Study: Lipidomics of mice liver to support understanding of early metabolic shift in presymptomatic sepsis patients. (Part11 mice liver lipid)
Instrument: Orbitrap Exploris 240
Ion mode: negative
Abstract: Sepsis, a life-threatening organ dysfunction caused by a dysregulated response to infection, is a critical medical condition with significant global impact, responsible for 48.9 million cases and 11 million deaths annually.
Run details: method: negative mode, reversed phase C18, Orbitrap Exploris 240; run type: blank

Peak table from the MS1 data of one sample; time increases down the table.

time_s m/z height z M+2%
876 502.857 3.1e4 - -
877 537.858 3.1e4 - -
877 650.566 2.4e4 - -
877 628.873 4.6e4 - -
878 264.934 2.8e4 - -
878 246.965 2.5e4 - -
879 631.820 3.1e4 - -
879 663.844 2.7e4 - -
879 295.043 2.7e4 - -
879 288.858 2.4e4 - -
879 507.875 3.0e4 - -
879 317.951 2.7e4 - -
879 712.646 2.5e4 - -
880 515.898 2.9e4 - -
881 209.834 2.8e4 - -
881 764.847 2.7e4 - -
881 626.795 2.6e4 - -
882 334.897 2.7e4 - -
882 249.905 2.5e4 - -
883 475.887 2.6e4 - -
883 906.770 2.4e4 - -
883 710.824 2.4e4 - -
884 228.846 3.0e4 - -
884 620.844 3.0e4 - -
884 524.849 3.0e4 - -
885 328.904 2.9e4 - -
886 460.104 3.4e4 - -
886 714.775 2.6e4 - -
886 760.767 2.5e4 - -
887 222.028 3.7e4 - -
887 564.820 2.9e4 - -
887 393.894 2.6e4 - -
887 231.918 2.5e4 - -
887 798.807 2.7e4 - -
888 558.870 3.0e4 - -
888 552.856 2.7e4 - -
889 524.850 3.2e4 - -
889 488.886 2.8e4 - -
890 626.584 3.7e4 - -
890 772.799 3.5e4 - -
890 390.892 3.3e4 - -
890 546.843 2.5e4 - -
891 720.788 3.1e4 - -
891 650.802 2.7e4 - -
891 520.838 4.5e4 - -
891 766.785 4.3e4 - -
891 838.785 3.8e4 - -
891 305.926 2.6e4 - -
891 673.874 2.6e4 - -
892 722.417 3.3e4 - -
893 605.845 3.1e4 - -
893 290.934 2.5e4 - -
894 756.671 3.2e4 - -
894 507.294 2.6e4 - -
894 688.832 2.5e4 - -
895 721.415 5.7e4 - -
895 410.935 3.8e4 - -
895 746.643 3.7e4 - -
895 355.101 2.9e4 - -
895 425.865 2.5e4 - -
895 292.870 3.1e4 - -
895 590.823 2.5e4 - -
896 776.571 4.0e4 - -
896 313.880 3.2e4 - -
896 243.947 2.8e4 - -
896 265.904 2.7e4 - -
897 856.765 3.1e4 - -
897 834.772 3.1e4 - -
897 554.869 2.6e4 - -
897 452.864 2.5e4 - -
897 355.158 2.7e4 - -
898 320.875 2.6e4 - -
899 482.869 3.3e4 - -
899 750.806 3.0e4 - -
899 652.802 2.9e4 - -
899 233.155 2.7e4 - -
899 512.166 2.6e4 - -
899 912.789 2.8e4 - -
899 760.771 2.7e4 - -
899 305.927 2.6e4 - -
900 515.897 2.7e4 - -
900 716.770 2.7e4 - -
900 796.799 2.5e4 - -
901 793.801 2.7e4 - -
903 222.028 3.1e4 - -
903 776.433 4.1e4 - -
904 762.768 2.9e4 - -
905 753.655 2.9e4 - -
905 593.122 2.5e4 - -
906 427.859 2.6e4 - -
907 854.759 3.3e4 - -
908 231.918 2.7e4 - -
909 593.854 3.1e4 - -
909 299.866 2.9e4 - -
909 864.788 2.8e4 - -
910 782.762 2.8e4 - -
911 654.802 2.9e4 - -
911 860.780 2.8e4 - -
911 692.849 2.7e4 - -
911 653.815 2.7e4 - -
912 366.874 3.6e4 - -
912 718.788 3.1e4 1 -
912 848.813 4.1e4 - -
912 391.031 3.4e4 - -
912 447.143 3.0e4 - -
912 257.819 2.7e4 - -
913 725.815 3.6e4 - -
913 763.577 3.4e4 - -
913 774.807 2.9e4 - -
913 694.783 2.8e4 - -
913 661.841 2.7e4 - -
914 720.790 3.4e4 - -
914 547.858 3.1e4 - -
914 525.867 2.5e4 - -
914 311.934 2.5e4 - -
914 593.854 2.5e4 - -
916 228.963 3.6e4 - -
917 702.878 2.6e4 - -
918 520.839 3.5e4 - -
918 517.841 2.7e4 - -
918 231.918 2.7e4 - -
918 203.060 3.1e4 - -
919 774.674 2.6e4 - -
920 784.704 3.0e4 - -
920 489.214 2.4e4 - -
920 272.959 3.2e4 - -
920 340.203 3.2e4 - -
920 309.174 2.8e4 - -
921 806.625 4.8e4 - -
921 696.861 4.2e4 - -
921 469.870 2.8e4 - -
921 786.775 2.6e4 - -
921 289.938 2.5e4 - -
922 583.886 3.2e4 - -
922 762.769 3.1e4 - -
922 553.874 2.7e4 - -
922 428.845 2.6e4 - -
922 710.824 3.5e4 - -
922 585.828 3.2e4 - -
922 788.775 3.1e4 - -
922 322.893 2.6e4 - -
923 688.832 3.0e4 - -
923 249.905 2.8e4 - -
923 614.830 2.6e4 - -
923 916.799 2.4e4 - -
924 740.778 2.7e4 - -
924 274.960 3.6e4 - -
924 615.844 2.9e4 - -
924 877.663 2.7e4 - -
925 393.893 3.5e4 - -
925 731.832 2.5e4 - -
926 496.833 3.2e4 - -
926 384.875 3.0e4 - -
926 380.863 3.2e4 - -
926 626.796 2.9e4 - -
927 564.820 4.4e4 - -
927 396.891 3.1e4 - -
927 922.817 2.4e4 - -
928 686.832 3.0e4 - -
928 875.586 2.5e4 - -
928 494.106 3.2e4 - -
929 836.697 3.1e4 - -
929 694.782 2.6e4 - -
929 715.785 2.5e4 - -
930 632.807 3.7e4 - -
930 782.690 3.4e4 - -
930 785.703 3.4e4 - -
930 784.700 3.2e4 - -
930 485.886 2.7e4 - -
930 758.680 5.3e4 - -
930 243.947 3.2e4 - -
930 298.157 2.5e4 - -
930 546.843 2.5e4 - -
931 781.686 4.3e4 - -
931 469.870 3.2e4 - -
931 792.860 2.9e4 - -
931 493.853 2.8e4 - -
931 575.863 2.8e4 - -
932 299.866 3.0e4 - -
932 411.881 2.7e4 - -
932 653.815 2.7e4 - -
932 762.772 2.7e4 - -
932 735.844 3.6e4 - -
932 552.856 2.6e4 - -
932 342.947 2.6e4 - -
932 774.805 2.6e4 - -
933 344.135 3.1e4 - -
933 661.841 2.9e4 - -
933 355.158 2.9e4 - -
933 315.877 2.6e4 - -
933 754.819 2.5e4 - -
934 651.875 3.5e4 - -
934 496.833 2.7e4 - -
934 906.772 2.6e4 - -
934 760.835 2.4e4 - -
934 692.848 3.5e4 - -
934 384.875 3.1e4 - -
934 431.930 2.7e4 - -
935 840.787 3.4e4 - -
935 728.814 3.0e4 - -
